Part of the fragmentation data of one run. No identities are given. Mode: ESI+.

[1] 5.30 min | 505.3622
mz,intensity
69.0688,2
83.0891,2
85.0301,2
93.0716,4
95.0865,8
97.0641,5
101.0556,2
102.0575,1
107.0868,6
109.1027,4
111.1154,2
115.0747,3
135.1179,39
153.1285,100
154.1326,8
163.1496,2
171.1389,57
172.1418,9
173.1444,1
189.1497,3
290.1729,1
333.1540,2

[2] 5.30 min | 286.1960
mz,intensity
92.0521,6
132.0471,5
146.0625,22
171.0652,6
174.0560,23
175.0671,62
176.0668,11
184.0691,6
185.0881,4
186.0570,100
187.0615,13
188.0744,33
189.0800,11
198.0933,5
200.0711,11
201.0771,6
202.0787,7
203.0937,11
214.0910,7
215.0713,6
216.1008,4
284.3318,6

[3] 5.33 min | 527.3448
mz,intensity
169.0537,8
171.1402,9
187.0530,7
187.1140,7
211.1289,100
212.1369,18
222.1105,8
296.2630,5
315.1713,6
329.1523,7
357.1838,50
358.1984,13
359.1879,10
381.2615,49
382.2517,7
395.9903,9
453.2403,9
483.2713,6
484.7718,12
525.4172,7

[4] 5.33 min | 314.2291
mz,intensity
120.0483,30
146.0617,35
147.0715,12
158.0671,14
159.0704,20
169.0888,33
170.0979,91
172.0891,14
173.0802,14
175.0652,100
185.0818,20
187.0829,14
188.0730,36
189.0739,25
198.0899,32
200.0730,19
202.1645,20
228.0967,12
268.1957,12
272.2084,16
278.1975,12
312.2025,33

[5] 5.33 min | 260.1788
mz,intensity
146.0624,23
147.0680,25
148.0695,23
160.0849,15
175.0658,100
176.0712,21
186.0518,9
188.0738,28
189.0809,9
190.0859,10
202.0843,10
258.1515,10

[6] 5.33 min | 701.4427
mz,intensity
141.0882,13
154.1333,12
169.0455,24
171.0652,13
211.1308,20
313.3764,11
315.1063,61
316.1129,47
317.0996,13
333.1233,34
334.1086,10
348.1997,10
357.1905,16
385.2276,17
409.2958,100
410.2911,16
411.3106,9
423.3361,13
503.2540,30
504.2585,16
555.3428,45
603.4467,11

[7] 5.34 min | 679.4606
mz,intensity
111.0511,11
125.1053,7
136.1209,10
147.0706,7
153.0520,11
153.1298,100
163.1498,76
164.1460,9
167.1448,8
171.1413,65
172.1423,11
181.1618,52
182.1659,7
199.1703,76
200.1750,12
217.1832,13
232.2548,7
239.0962,7
257.1022,8
293.1300,8
294.1275,8
299.7951,6

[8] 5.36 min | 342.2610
mz,intensity
132.0471,12
158.0672,11
159.0684,100
160.0769,11
170.0830,12
172.0760,94
173.0817,41
175.0633,14
177.0778,12
185.0961,12
188.0718,19
199.0785,12
200.1102,27
201.1161,12
212.1185,12
230.1229,11
240.2292,19
242.1568,16
244.1388,14
254.1573,13
324.2344,41
339.2547,11

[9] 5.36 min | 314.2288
mz,intensity
120.0432,31
146.0653,23
156.0782,33
159.0694,55
170.0736,33
171.0987,24
172.0782,74
175.0646,100
176.0688,36
184.0804,40
185.0854,21
186.0790,22
188.0693,45
192.0550,24
197.0781,30
199.0605,28
212.0721,23
240.1403,25
262.1552,31
296.3620,32
299.0564,21
312.2149,64

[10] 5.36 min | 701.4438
mz,intensity
71.0210,10
137.1342,12
169.0456,15
181.1723,9
211.1331,9
240.1897,12
263.0435,11
276.1982,10
315.1125,83
333.1192,12
334.1205,16
367.0257,12
407.2952,12
409.2938,100
410.2977,41
411.3014,23
503.2477,65
531.2683,14
555.3497,48
556.3512,18
557.3589,9
611.8845,17

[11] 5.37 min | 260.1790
mz,intensity
111.0829,8
146.0620,34
147.0708,45
151.0471,11
158.0672,13
159.0705,11
162.0588,13
175.0645,100
176.0678,11
185.1836,8
188.0722,24
189.0741,11
202.1026,8
258.1459,9

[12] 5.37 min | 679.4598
mz,intensity
85.0303,15
107.0889,7
109.1034,8
111.0468,10
129.0591,9
135.1173,28
147.0698,16
153.1279,92
154.1291,12
163.1512,53
164.1508,12
171.1405,100
172.1414,13
181.1611,61
182.1619,15
183.0703,6
199.1699,94
200.1768,10
201.0761,6
239.0960,23
275.1146,12
293.1230,8

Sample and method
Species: Pseudomonas aeruginosa
Acquired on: microTOF LC
Genotype: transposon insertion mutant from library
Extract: ethyl acetate/methanol
Strain: PA14
Project: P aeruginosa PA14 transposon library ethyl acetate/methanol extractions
